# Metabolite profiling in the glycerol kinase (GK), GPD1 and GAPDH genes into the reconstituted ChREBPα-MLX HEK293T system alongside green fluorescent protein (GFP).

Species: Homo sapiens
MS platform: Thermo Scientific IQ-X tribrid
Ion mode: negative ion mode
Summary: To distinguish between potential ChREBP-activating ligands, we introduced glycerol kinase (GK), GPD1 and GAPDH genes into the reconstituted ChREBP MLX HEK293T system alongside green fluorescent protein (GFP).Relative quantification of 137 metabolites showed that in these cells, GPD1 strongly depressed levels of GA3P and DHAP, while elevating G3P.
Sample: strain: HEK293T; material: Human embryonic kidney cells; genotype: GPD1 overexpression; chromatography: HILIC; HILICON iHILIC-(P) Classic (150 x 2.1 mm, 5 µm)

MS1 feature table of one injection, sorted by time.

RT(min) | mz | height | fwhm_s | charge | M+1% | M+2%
7.70 | 209.012 | 4.0e4 | 6 | - | - | -
7.70 | 300.120 | 4.0e4 | 7 | - | - | -
7.70 | 908.083 | 3.4e4 | 6 | - | - | -
7.70 | 105.019 | 3.4e4 | 22 | - | - | -
7.70 | 148.040 | 3.4e4 | 13 | - | - | -
7.70 | 385.184 | 3.2e4 | 6 | - | - | -
7.70 | 125.024 | 3.1e4 | 14 | - | - | -
7.70 | 215.032 | 3.0e4 | 6 | - | - | -
7.70 | 135.045 | 3.0e4 | 53 | - | - | -
7.70 | 343.126 | 3.0e4 | 10 | - | - | -
7.70 | 122.008 | 2.9e4 | 6 | - | - | -
7.70 | 793.170 | 2.9e4 | 4 | - | - | -
7.70 | 202.072 | 2.8e4 | 6 | - | - | -
7.70 | 162.982 | 2.8e4 | 20 | - | - | -
7.70 | 140.996 | 2.6e4 | 30 | - | - | -
7.70 | 139.897 | 2.5e4 | 17 | - | - | -
7.70 | 256.236 | 2.4e4 | 12 | - | - | -
7.70 | 78.967 | 2.4e4 | 11 | - | - | -
7.70 | 94.030 | 2.4e4 | 16 | - | - | -
7.70 | 191.002 | 2.2e4 | 9 | - | - | -
7.70 | 83.014 | 2.1e4 | 14 | - | - | -
7.70 | 123.020 | 2.0e4 | 9 | - | - | -
7.70 | 97.030 | 1.9e4 | 22 | - | - | -
7.70 | 140.072 | 1.9e4 | 14 | - | - | -
7.70 | 169.098 | 1.7e4 | 18 | - | - | -
7.70 | 239.140 | 1.6e4 | 7 | - | - | -
7.72 | 116.960 | 1.0e5 | 19 | - | - | -
7.72 | 576.030 | 1.0e5 | 7 | - | - | -
7.72 | 159.030 | 8.4e4 | 6 | - | - | -
7.72 | 177.040 | 8.2e4 | 7 | - | - | -
7.72 | 408.012 | 4.4e4 | 6 | - | - | -
7.72 | 183.041 | 4.2e4 | 9 | - | - | -
7.72 | 684.083 | 3.7e4 | 7 | - | - | -
7.72 | 217.083 | 3.6e4 | 6 | - | - | -
7.72 | 73.678 | 3.3e4 | 6 | - | - | -
7.72 | 166.029 | 3.2e4 | 4 | - | - | -
7.72 | 123.902 | 3.0e4 | 16 | - | - | -
7.72 | 124.040 | 2.7e4 | 29 | - | - | -
7.72 | 135.013 | 2.3e4 | 6 | - | - | -
7.72 | 215.020 | 2.2e4 | 6 | - | - | -
